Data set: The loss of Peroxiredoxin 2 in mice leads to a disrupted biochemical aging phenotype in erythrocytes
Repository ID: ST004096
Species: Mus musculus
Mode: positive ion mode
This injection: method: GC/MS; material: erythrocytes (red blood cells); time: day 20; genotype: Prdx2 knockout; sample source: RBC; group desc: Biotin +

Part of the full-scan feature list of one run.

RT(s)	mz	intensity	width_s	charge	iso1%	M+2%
777	207.1	6.5e5	38	-	-	-
784	330.3	6.5e5	1	1	23	-
784	55.1	3.9e5	1	-	-	-
784	104.1	3.3e5	1	-	-	-
784	92.1	3.9e6	1	1	10	1
784	91.1	2.9e6	1	-	-	-
784	57.2	5.9e5	1	1	6	-
784	133.1	4.4e5	1	-	-	-
795	281.1	3.5e5	4	1	27	-
816	147.1	4.3e5	5	-	-	-
829	147.2	3.3e5	3	-	-	-
862	72.5	4.8e5	2	-	-	-
872	206.1	3.6e5	4	-	-	-
879	72.4	3.3e5	2	-	-	-
883	374.5	2.2e6	1	1	20	5
883	333.4	2.0e6	1	1	29	6
883	359.4	1.6e6	1	1	35	7
883	373.5	1.2e6	1	-	-	-
883	332.5	9.2e5	1	-	-	-
883	261.4	7.4e5	2	1	28	15
883	464.5	5.4e5	1	1	26	9
883	358.4	5.1e5	1	-	-	-
883	153.2	4.1e5	2	-	-	-
883	449.5	3.8e5	1	1	37	-
883	131.1	4.5e6	2	-	-	-
883	125.2	1.1e6	2	-	-	-
883	76.1	1.1e6	2	-	-	-
883	151.2	1.1e6	2	-	-	-
883	165.2	9.0e5	2	-	-	-
883	113.1	8.5e5	2	-	-	-
883	150.2	8.1e5	2	-	-	-
883	124.2	7.7e5	2	-	-	-
883	164.2	6.9e5	2	-	-	-
883	166.2	5.8e5	2	-	-	-
883	341.1	5.7e5	98	-	-	-
883	167.2	5.5e5	2	-	-	-
883	126.2	5.4e5	2	-	-	-
883	139.2	5.1e5	2	-	-	-
883	136.2	5.0e5	2	-	-	-
883	221.2	4.8e5	2	-	-	-
